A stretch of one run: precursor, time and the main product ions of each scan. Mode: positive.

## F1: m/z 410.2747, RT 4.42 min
97.0389 436; 99.0750 329; 101.0735 205; 111.0250 293; 123.0147 562; 141.0345 346; 157.0663 183; 165.0767 193; 195.2248 194; 295.2225 463; 329.2511 700; 347.1417 730; 365.2641 203; 392.3235 1000

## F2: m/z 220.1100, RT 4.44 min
95.0243 48; 112.9371 98; 133.1061 54; 138.0695 1000; 138.9364 45; 156.1820 96; 159.1264 56; 162.0602 476; 163.0661 108; 164.1369 125; 178.1800 567; 189.1349 71; 202.1176 365; 203.1021 283

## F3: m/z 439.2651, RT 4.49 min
196.2075 295; 210.2337 332; 212.1040 78; 213.2123 138; 227.2219 168; 239.1767 72; 299.2835 168; 363.3394 127; 379.2236 84; 381.3278 73; 394.3257 91; 403.4729 84; 421.3929 1000; 422.4032 311

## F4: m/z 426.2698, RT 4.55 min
97.0550 185; 98.9849 164; 111.0993 123; 112.9805 108; 115.0131 131; 123.0228 191; 157.0678 112; 295.2706 263; 329.2767 285; 345.1798 818; 352.4133 191; 381.1929 160; 408.2968 1000; 409.2168 149

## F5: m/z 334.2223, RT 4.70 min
113.0112 127; 122.9726 302; 156.8815 145; 169.0282 281; 183.1117 140; 204.2387 160; 215.1495 191; 243.2431 153; 271.1745 1000; 288.2292 269; 289.1532 509; 299.3191 141; 316.2486 876; 317.2102 563

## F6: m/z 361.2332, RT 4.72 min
123.0322 203; 137.0181 209; 139.0333 275; 169.0071 254; 197.0334 654; 211.0762 360; 213.0522 356; 255.1796 429; 269.1297 607; 287.1496 1000; 298.2786 420; 316.2253 209; 329.2726 446; 343.1958 579

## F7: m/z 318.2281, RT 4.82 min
95.0734 138; 97.0583 173; 99.0635 103; 102.0769 178; 123.0390 190; 137.0371 180; 155.0571 165; 179.1941 139; 215.1169 109; 255.1945 1000; 273.2143 325; 283.1748 110; 300.2316 158; 301.1733 456

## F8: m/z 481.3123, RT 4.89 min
123.0907 88; 157.1265 447; 180.9725 152; 273.1794 79; 353.3411 272; 369.3181 599; 387.3975 754; 393.4659 92; 405.3208 1000; 418.3100 104; 423.4159 871; 436.9348 79; 463.3283 413; 464.2757 147

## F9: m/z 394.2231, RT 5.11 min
97.0514 23; 99.0175 36; 120.9612 37; 123.0453 29; 124.9662 25; 138.9603 28; 191.1546 33; 209.0485 167; 313.1439 28; 331.2966 77; 349.3157 29; 375.4084 36; 376.4348 221; 377.1784 1000

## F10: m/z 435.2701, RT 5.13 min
213.0139 166; 321.0722 178; 322.8885 307; 324.9969 136; 333.2116 141; 351.1589 776; 372.2649 158; 375.2203 171; 377.2204 151; 389.2242 475; 390.2515 189; 401.3766 162; 417.2822 1000; 418.2680 245

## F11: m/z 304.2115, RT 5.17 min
99.0684 109; 113.0998 96; 116.0565 92; 123.1103 145; 151.0957 103; 156.9427 78; 212.0344 102; 241.2545 247; 259.1216 1000; 260.1951 84; 269.3069 93; 272.1476 106; 286.3146 395; 287.3220 877

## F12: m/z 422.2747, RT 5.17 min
99.0437 565; 109.0640 363; 111.0800 399; 113.0595 1000; 123.0800 541; 149.0959 268; 205.8538 339; 318.8954 330; 340.1845 254; 377.2603 377

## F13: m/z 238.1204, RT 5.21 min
98.0962 129; 156.1383 1000; 180.0785 168; 238.1205 494

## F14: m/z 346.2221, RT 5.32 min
109.1265 229; 113.0097 295; 171.0360 197; 183.0669 191; 216.1285 199; 227.1174 500; 245.1462 215; 265.2292 420; 283.1473 1000; 288.2397 187; 301.3033 890; 311.2975 209; 328.3902 720; 329.2715 555

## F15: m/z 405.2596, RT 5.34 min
139.1390 125; 211.1688 208; 265.1649 162; 273.2951 131; 304.2523 311; 342.2294 431; 347.2677 232; 349.3665 164; 360.3469 187; 361.1802 121; 373.4122 217; 375.6626 251; 387.3667 1000; 388.2850 215

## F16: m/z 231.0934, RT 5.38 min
123.1526 57; 135.9351 73; 159.2010 84; 160.9745 55; 165.1346 61; 171.2056 243; 175.0692 497; 187.1705 120; 188.0664 94; 189.1824 124; 202.1254 152; 203.1394 1000; 212.2008 60; 214.1321 702

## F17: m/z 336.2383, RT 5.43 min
85.0680 62; 99.0698 125; 101.0271 83; 113.0954 89; 121.1057 79; 123.0831 147; 125.0614 116; 262.1581 251; 272.1198 93; 273.1947 529; 276.2516 87; 300.2350 70; 318.2859 1000; 319.3015 170

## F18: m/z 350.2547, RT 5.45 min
97.1045 138; 99.1180 161; 113.0348 87; 220.2400 163; 271.3120 96; 276.1946 329; 287.2941 276; 290.2140 105; 292.2610 791; 305.3058 197; 308.2615 96; 318.2573 94; 332.2376 1000; 333.3187 289

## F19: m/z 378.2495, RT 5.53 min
99.0784 579; 127.0308 178; 139.0994 177; 141.0708 357; 157.0414 213; 278.2234 216; 290.2389 339; 292.3420 172; 303.2480 194; 315.2662 233; 332.7097 344; 333.3506 695; 360.3521 1000; 361.3202 364

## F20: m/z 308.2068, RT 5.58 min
84.9177 68; 134.9834 93; 174.1024 128; 205.1291 77; 224.0376 74; 235.0970 90; 238.1651 79; 248.1587 78; 249.1680 130; 263.2087 456; 273.2063 95; 276.1032 89; 290.2587 1000; 291.2850 393

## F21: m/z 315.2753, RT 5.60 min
136.9621 277; 183.1166 206; 195.1510 233; 214.1960 289; 216.2098 197; 241.2559 235; 243.2436 187; 252.2967 149; 255.1426 1000; 269.2761 240; 270.2515 370; 283.3067 238; 297.1677 605; 298.2097 368

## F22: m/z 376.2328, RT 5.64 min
116.1568 646; 123.0338 420; 143.0534 279; 155.0891 280; 177.1375 327; 181.1468 283; 195.0660 398; 209.1130 925; 279.2197 456; 313.1363 994; 331.3413 680; 341.2248 495; 358.2532 977; 359.2273 1000

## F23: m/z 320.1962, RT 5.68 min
97.0700 192; 99.0038 1000; 115.0323 548; 125.0846 330; 139.1328 301; 143.0537 211; 157.1658 515; 163.1525 373; 207.2655 165; 237.1237 527; 246.1277 195; 257.1866 176; 302.2411 902; 303.1611 525

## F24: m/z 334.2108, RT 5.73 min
97.1115 69; 101.0480 77; 113.0030 118; 169.0673 71; 171.1255 80; 186.9761 79; 209.1153 105; 251.1749 393; 260.2041 197; 271.0628 104; 289.2688 127; 293.2239 63; 316.1779 1000; 317.1615 60

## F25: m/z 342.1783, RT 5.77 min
137.0225 251; 196.1357 413; 212.1241 256; 221.2799 385; 225.1061 593; 244.1595 449; 254.1977 291; 282.1816 280; 285.0687 264; 297.2553 256; 307.1922 235; 310.2805 679; 324.2096 1000; 325.1484 376

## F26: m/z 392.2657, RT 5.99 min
97.0641 35; 113.0593 58; 149.0234 119; 249.3004 36; 289.2022 204; 290.2058 168; 292.2020 1000; 307.2130 580; 308.2160 474; 334.2133 56; 354.9732 33; 373.2588 148; 374.2635 179; 377.1379 42

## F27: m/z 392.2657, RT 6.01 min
113.0322 45; 149.0564 52; 150.0436 32; 280.2678 45; 290.3170 69; 292.2184 1000; 295.3235 25; 307.3283 35; 308.3192 50; 329.2445 111; 334.2539 27; 347.0816 29; 374.3220 286; 375.2311 74

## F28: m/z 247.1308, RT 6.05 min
125.1153 73; 135.0182 137; 149.0191 250; 151.0102 103; 173.1107 79; 187.1316 275; 189.1396 173; 191.1462 119; 201.0656 283; 203.1161 86; 205.1163 219; 215.0883 103; 219.0620 795; 229.0770 1000

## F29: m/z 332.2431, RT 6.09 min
113.0690 208; 118.0986 91; 123.1142 142; 151.0849 369; 169.0480 1000; 197.1436 70; 216.1696 125; 251.3037 65; 256.2592 99; 258.2885 267; 269.2501 254; 287.1859 221; 314.3376 420; 315.3253 291

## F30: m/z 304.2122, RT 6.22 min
101.9164 491; 112.9057 508; 113.0601 830; 129.0326 548; 211.1337 1000; 217.9774 688; 227.2800 682

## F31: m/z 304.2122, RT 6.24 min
111.0476 70; 113.0919 106; 127.0878 141; 139.0734 106; 141.0418 80; 211.1206 845; 219.1566 77; 237.1996 353; 241.2353 85; 251.1961 356; 259.2293 102; 269.2668 396; 286.1788 502; 287.1850 1000

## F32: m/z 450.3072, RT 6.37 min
284.2365 95; 285.2240 144; 345.2799 88; 363.3696 118; 373.6697 115; 387.3503 467; 390.4120 118; 391.2750 178; 392.2935 1000; 393.1937 207; 394.1646 671; 405.3822 303; 432.3704 490; 433.3617 240

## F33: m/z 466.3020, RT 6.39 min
157.0457 34; 369.3459 36; 381.1150 334; 385.3653 68; 390.2375 58; 393.3050 52; 403.2215 131; 406.2743 43; 408.3062 187; 419.2933 249; 420.4996 35; 421.2735 194; 448.3102 379; 449.2221 1000

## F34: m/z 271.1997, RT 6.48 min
113.0515 96; 137.0269 159; 171.1487 95; 183.2107 125; 197.1208 285; 199.2160 74; 207.1869 84; 225.2592 184; 229.1174 78; 235.0993 185; 239.1735 100; 243.2721 105; 253.1975 1000; 254.2147 873

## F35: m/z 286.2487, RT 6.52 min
168.1734 50; 211.1533 106; 227.0939 50; 229.1284 69; 230.1978 71; 240.2081 55; 241.2719 105; 243.1621 55; 244.0830 46; 251.1202 44; 254.0914 95; 256.2212 50; 268.1420 447; 269.1802 1000

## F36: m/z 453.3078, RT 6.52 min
168.1386 40; 210.1852 29; 260.1521 70; 292.2020 205; 332.2326 58; 360.2277 41; 361.2362 167; 372.2279 190; 374.2443 23; 408.2491 1000

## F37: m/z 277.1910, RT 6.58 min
148.9680 164; 165.1496 103; 177.1432 62; 181.1086 71; 194.2064 84; 203.0755 284; 205.0366 268; 217.0807 114; 219.1876 111; 221.0297 266; 231.1103 183; 235.1734 185; 259.1310 1000; 260.1426 69

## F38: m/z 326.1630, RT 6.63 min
140.0948 103; 183.1401 97; 219.1655 353; 243.1556 866; 250.9645 193; 252.1880 100; 266.2551 169; 268.1909 170; 281.2068 293; 285.0117 143; 294.3523 106; 298.2631 178; 308.2436 1000; 309.2552 614

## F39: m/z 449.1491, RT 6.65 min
283.1116 177; 284.2057 215; 290.2015 32; 291.2006 33; 344.3761 30; 386.3955 243; 389.1776 38; 391.2098 59; 393.1235 1000; 403.4023 80; 404.2571 251; 431.3741 114; 432.3900 44; 433.2728 35

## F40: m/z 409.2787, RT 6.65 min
123.1168 137; 260.1523 227; 261.1551 500; 270.1690 51; 278.1809 55; 291.1942 122; 292.2003 1000; 293.2051 176; 333.2369 85; 336.2176 228; 346.2507 76; 361.2312 75; 362.2386 371; 364.1187 84

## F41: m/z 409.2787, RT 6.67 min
292.3163 90; 293.2196 244; 333.3255 105; 336.3040 27; 349.3721 29; 361.2475 27; 364.2575 86; 391.3893 88; 392.3041 1000

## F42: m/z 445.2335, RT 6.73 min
197.1154 73; 239.1420 61; 255.1582 64; 295.1573 179; 296.2671 102; 313.2043 91; 329.2503 91; 387.2543 140; 409.3622 68; 413.3230 61; 427.1298 188; 428.2582 87; 429.1277 1000; 436.8891 63

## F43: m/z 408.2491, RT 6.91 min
292.2289 1000; 293.2525 41; 306.3487 22; 308.2656 28; 332.3079 271; 360.3358 105; 361.3859 38; 362.3219 136; 363.3369 104; 390.4116 51; 391.2914 51

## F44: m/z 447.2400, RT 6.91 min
123.9552 22; 127.9966 23; 128.9532 26; 140.0234 25; 155.8394 23; 181.0235 1000; 269.0671 27; 274.3242 24; 289.1044 843; 311.0863 34; 402.2381 278

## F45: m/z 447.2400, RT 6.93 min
141.1052 49; 181.0520 169; 289.1138 1000; 307.2751 28; 311.2208 49; 345.2978 29; 384.3089 39; 387.3428 64; 388.2156 77; 389.3993 31; 402.3693 265; 429.2978 97; 430.1682 39; 431.2712 163

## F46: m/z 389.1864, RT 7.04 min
105.0697 1000; 106.0730 574; 107.0763 136; 243.1513 32; 271.1465 20; 333.1921 178

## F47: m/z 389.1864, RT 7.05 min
105.0104 1000; 106.0184 652; 107.0341 181; 127.0349 172; 127.9757 99; 264.1453 123; 265.1062 181; 266.2037 68; 267.2374 95; 281.1196 109; 282.1342 301; 283.1381 509; 333.2625 228; 371.2436 87

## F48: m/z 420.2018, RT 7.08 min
123.1480 64; 220.1409 124; 283.1565 156; 291.1813 128; 292.2633 114; 313.0958 140; 343.1125 135; 362.0762 78; 374.4526 100; 375.3445 315; 382.1729 109; 385.2679 76; 402.3083 477; 403.2659 1000

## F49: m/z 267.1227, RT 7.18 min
81.0212 46; 104.9972 392; 111.0623 67; 113.0343 59; 118.9348 153; 120.9723 1000; 129.0016 213; 130.9693 80; 146.9630 479; 209.1154 62; 211.0877 85; 221.2337 46; 231.1063 64; 249.0944 907

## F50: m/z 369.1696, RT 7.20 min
102.9961 35; 105.0253 1000; 110.9606 36; 118.9765 74; 185.0391 29; 203.1104 20; 215.0566 25; 233.0729 101; 249.0819 192; 263.0962 61; 309.2928 32; 324.3803 33; 351.2288 82; 352.2781 26

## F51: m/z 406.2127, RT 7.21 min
103.9827 58; 174.9489 55; 304.1652 291; 322.1752 210; 336.2865 72; 337.2143 62; 349.2464 65; 360.1227 137; 360.2283 141; 361.1271 1000; 361.2316 992; 378.3339 716; 392.4619 58; 394.2921 63

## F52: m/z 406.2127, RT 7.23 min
266.1482 42; 276.2496 40; 304.2430 176; 343.2367 105; 346.2834 56; 348.2600 37; 360.1982 124; 361.2130 1000; 362.2466 159; 374.3400 40; 378.3872 595; 387.3208 47; 388.3080 326; 389.2648 623

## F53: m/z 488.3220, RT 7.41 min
244.2193 279; 300.2925 261; 383.2440 434; 387.3156 499; 388.3844 347; 401.2476 349; 403.2244 329; 425.3962 1000; 428.3262 408; 431.3723 494; 443.3251 583; 470.3479 965; 471.3211 873; 480.0032 280

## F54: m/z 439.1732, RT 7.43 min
212.0146 184; 291.2355 215; 299.0521 160; 303.0979 440; 306.2362 176; 319.2004 169; 338.2643 209; 381.2847 280; 394.2300 217; 398.1862 156; 416.3583 158; 421.3453 1000; 422.3033 466; 430.8751 169

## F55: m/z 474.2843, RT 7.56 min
267.1508 40; 362.3788 52; 373.4341 42; 386.4363 61; 387.2563 1000; 390.4649 48; 413.3776 41; 414.4588 50; 429.3906 55; 430.1612 51; 439.3427 77; 442.4320 51; 457.2555 154; 466.2587 35

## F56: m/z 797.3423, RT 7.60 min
221.0545 30; 409.2509 742; 410.1771 1000; 411.2690 884; 712.3611 25; 732.1405 20; 762.0578 30; 779.4230 27; 780.4661 42

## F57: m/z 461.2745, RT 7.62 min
331.2940 47; 359.2199 1000; 360.2702 46; 374.2992 35; 377.3459 50; 387.1998 142; 388.1898 253; 389.1650 47; 401.2659 42; 408.8611 40; 429.3765 57; 443.3137 222; 444.2120 75; 453.2916 124

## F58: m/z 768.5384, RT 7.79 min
347.4221 142; 376.3573 674; 393.3577 708; 440.8552 173; 633.8609 107; 669.2633 112; 683.2195 254; 687.7147 239; 691.0973 137; 709.0908 445; 710.2668 134; 749.7737 114; 751.3659 1000; 757.2408 183

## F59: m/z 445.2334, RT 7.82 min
181.1197 37; 217.0563 39; 255.2787 57; 311.2996 37; 329.1560 42; 333.3286 42; 371.2760 125; 377.3640 95; 385.3206 46; 387.2694 56; 427.3809 180; 428.3294 92; 429.1672 1000; 437.2793 43

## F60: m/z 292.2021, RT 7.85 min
124.9385 28; 126.0706 21; 149.0481 23; 192.1077 47; 208.2504 26; 209.1046 1000; 210.0565 302; 218.1627 75; 219.2057 61; 263.2667 28; 274.2103 303; 275.1983 180

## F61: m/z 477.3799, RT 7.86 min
102.0877 1000; 376.2996 181; 377.2732 115; 378.3669 35

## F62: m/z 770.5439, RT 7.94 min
208.9543 216; 378.2643 645; 394.3830 293; 395.3705 424; 513.1345 505; 577.9514 269; 633.9279 369; 685.2444 1000; 686.2721 448; 711.5867 473; 713.6766 348; 727.1882 508; 735.5303 284; 753.2728 669

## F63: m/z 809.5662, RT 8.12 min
433.2939 353; 434.3164 1000; 515.2293 335; 580.3890 261; 611.2766 407; 685.5145 318; 711.7881 220; 722.5941 250; 750.2506 349; 750.9244 243; 767.8458 343; 774.0593 327; 791.1954 218; 792.6857 767

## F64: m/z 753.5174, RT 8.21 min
376.3569 592; 377.3442 1000; 378.3419 534

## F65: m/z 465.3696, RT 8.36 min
193.2059 69; 376.4038 336; 377.3910 528; 378.3898 1000; 380.3233 91; 388.3274 90; 405.2749 107; 407.1665 289; 420.4376 384; 421.2902 77; 424.3438 68; 444.1863 72; 447.3772 366; 448.2144 129

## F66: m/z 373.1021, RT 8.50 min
187.1536 383; 239.0947 231; 257.0390 339; 261.2967 232; 263.2550 216; 271.1816 361; 299.2827 252; 313.1730 805; 315.1861 255; 328.3681 220; 337.0656 228; 355.1377 1000; 356.3678 604; 357.2466 245

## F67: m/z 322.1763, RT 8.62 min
170.1854 49; 184.0800 49; 186.9990 54; 210.0168 53; 238.2166 225; 248.2594 69; 262.1277 82; 264.1955 84; 266.2290 1000; 277.3289 165; 278.0450 49; 287.2216 42; 304.2388 621; 305.2652 206

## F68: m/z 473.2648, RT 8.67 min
351.7181 276; 357.2186 302; 371.3069 220; 391.2495 201; 397.2250 266; 413.0596 928; 415.2831 590; 417.4329 509; 428.1938 303; 431.0726 201; 441.3098 224; 455.3398 1000; 456.3124 651; 464.9025 321

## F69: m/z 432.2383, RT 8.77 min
251.1404 25; 267.1156 155; 320.9218 112; 322.9257 72; 369.3006 85; 372.4056 29; 374.3563 61; 387.1877 1000; 414.6688 93; 415.2908 711

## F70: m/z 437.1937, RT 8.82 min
210.1935 270; 267.2209 107; 349.3857 154; 358.3543 132; 361.0935 171; 374.3275 511; 377.3130 232; 378.7343 195; 379.4177 398; 381.1870 146; 391.3962 319; 392.3174 1000; 419.3972 561; 420.3722 585

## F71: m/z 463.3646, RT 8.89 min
209.2640 26; 269.1969 68; 343.4077 28; 359.3718 288; 361.4171 54; 376.3249 1000; 404.2830 27; 407.1317 47; 417.4253 31; 418.3383 146; 419.2619 30; 431.4195 28; 445.4582 135; 446.2570 310

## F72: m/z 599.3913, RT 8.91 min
158.9826 61; 166.0987 43; 184.0836 52; 216.0583 641; 298.1670 1000; 302.1704 358; 385.2781 851; 386.4029 43; 416.2659 614; 417.2842 42; 424.3974 42; 467.3688 995; 538.4109 101; 581.5369 54

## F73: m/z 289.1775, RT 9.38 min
106.0861 207; 107.0895 39; 147.0791 12; 149.0598 67; 171.1121 10; 176.0922 12; 227.2004 112; 228.2038 49; 229.1585 27; 243.2117 25; 271.1316 24; 271.1695 28; 271.2470 17; 289.1771 1000

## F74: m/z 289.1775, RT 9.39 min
88.0971 102; 106.0653 571; 107.0909 122; 149.1531 82; 167.1607 91; 215.1273 84; 227.2743 141; 228.2633 92; 229.1792 168; 233.1699 108; 243.2973 189; 247.2968 133; 261.2435 127; 271.2055 1000

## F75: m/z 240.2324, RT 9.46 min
86.0681 175; 123.1074 284; 134.0384 229; 151.1114 350; 156.0646 282; 167.2170 227; 177.2066 179; 179.0360 231; 180.2057 310; 181.2031 1000; 182.1157 192; 183.2039 341; 195.1948 330; 208.2507 317

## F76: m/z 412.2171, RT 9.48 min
311.2273 173; 327.3665 153; 328.2259 199; 329.2455 116; 337.2102 98; 338.2234 227; 351.2845 192; 366.3795 131; 367.2937 219; 380.3850 156; 393.3321 144; 394.3062 1000; 395.3028 826; 403.6604 179

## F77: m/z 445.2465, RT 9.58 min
197.1481 32; 315.3417 33; 341.1781 47; 360.3517 33; 369.4145 40; 385.3250 43; 387.4470 140; 389.4482 36; 403.3134 29; 413.4503 38; 427.3685 161; 428.2495 1000; 429.1812 915; 429.8085 38

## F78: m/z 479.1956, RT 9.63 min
367.2246 30; 423.1955 1000; 424.1915 91; 434.3236 166; 447.2964 142; 461.3655 48

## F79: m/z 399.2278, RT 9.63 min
203.0229 857; 231.8757 858; 300.8007 861; 307.6803 893; 370.1832 999; 375.7222 864; 389.4558 1000

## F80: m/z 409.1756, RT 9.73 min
309.2262 166; 327.2822 174; 331.3515 121; 336.3131 238; 349.1535 205; 351.0901 156; 353.2538 116; 363.3645 98; 364.2989 182; 373.3023 222; 374.3575 94; 390.4671 240; 391.3599 1000; 392.2984 997

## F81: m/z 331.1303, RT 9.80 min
83.0334 97; 101.0296 42; 149.0357 35; 174.9572 634; 181.0638 72; 227.0826 123; 231.0451 433; 252.9460 139; 271.2377 141; 275.0398 1000; 276.0786 33; 303.3023 41; 313.2368 221; 314.2440 53

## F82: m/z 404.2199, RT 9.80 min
128.9530 73; 154.1604 45; 208.9574 55; 245.1644 50; 264.1648 54; 292.2021 352; 302.1856 117; 312.9185 49; 313.6905 49; 376.2594 1000

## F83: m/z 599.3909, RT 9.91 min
166.1730 33; 184.1264 621; 216.1743 407; 217.0000 26; 298.2218 1000; 302.3254 179; 385.3919 276; 410.4895 45; 459.2925 56; 467.4742 155; 499.4014 635; 500.4633 33; 541.5139 24; 582.4398 26

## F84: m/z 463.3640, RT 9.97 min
275.1110 22; 376.3879 278; 378.2523 40; 403.2614 24; 404.3538 36; 405.2914 62; 407.1043 1000; 408.2424 79; 418.4022 70; 445.4388 153; 446.2383 272

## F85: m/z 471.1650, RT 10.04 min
192.9947 642; 199.0061 124; 261.1872 51; 385.1124 1000; 386.1907 71; 402.2481 29; 403.1231 577; 404.1347 31; 411.2113 39; 426.1757 31; 427.2884 181; 435.3413 101; 453.3840 91; 454.3024 51

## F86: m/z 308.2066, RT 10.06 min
149.0877 133; 189.1058 110; 205.1445 182; 228.1760 118; 247.8569 133; 250.2055 206; 252.3042 159; 262.2867 107; 263.0559 249; 266.2347 124; 270.7761 137; 280.2420 397; 290.2803 1000; 291.2323 634

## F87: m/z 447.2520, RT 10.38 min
140.9958 340; 289.2516 607; 307.2330 134; 327.2782 174; 346.3041 173; 347.1955 173; 359.3647 134; 360.2348 197; 387.2262 318; 391.2785 269; 402.2475 208; 429.2963 473; 430.3842 350; 431.1273 1000

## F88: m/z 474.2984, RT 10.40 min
344.2115 203; 386.4135 269; 387.3773 962; 411.3977 639; 415.1677 552; 416.2238 217; 428.4357 189; 429.2822 405; 430.1838 437; 439.0551 406; 456.5057 813; 457.3986 1000; 465.2872 198; 465.9723 218

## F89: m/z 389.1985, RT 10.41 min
175.0156 79; 176.0187 65; 177.0192 54; 187.1120 78; 189.0512 34; 221.0974 44; 222.1004 48; 231.0768 37; 232.0825 28; 276.0695 57; 277.0716 70; 332.1340 311; 333.1361 1000; 389.2013 87

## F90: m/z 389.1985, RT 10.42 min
221.0993 165; 222.0898 232; 298.2441 56; 305.1391 20; 306.2168 46; 331.2603 41; 332.1774 357; 333.1716 1000; 343.3822 36; 344.2296 42; 345.0788 35; 353.2845 21; 371.3377 72; 372.3480 51

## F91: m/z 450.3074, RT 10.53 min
121.0826 29; 271.2269 30; 317.3037 29; 350.3629 40; 373.7618 23; 377.2849 41; 387.3236 28; 390.1074 60; 392.2770 1000; 393.0946 49; 405.2253 178; 406.1568 72; 432.4083 222; 433.2966 76

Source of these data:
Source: Homo sapiens
MS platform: LTQ Orbitrap Velos
Material: primary lung fibroblasts
Method: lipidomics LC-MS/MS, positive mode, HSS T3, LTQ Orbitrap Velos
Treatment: icMERS-CoV infection
Time: 48 h
Data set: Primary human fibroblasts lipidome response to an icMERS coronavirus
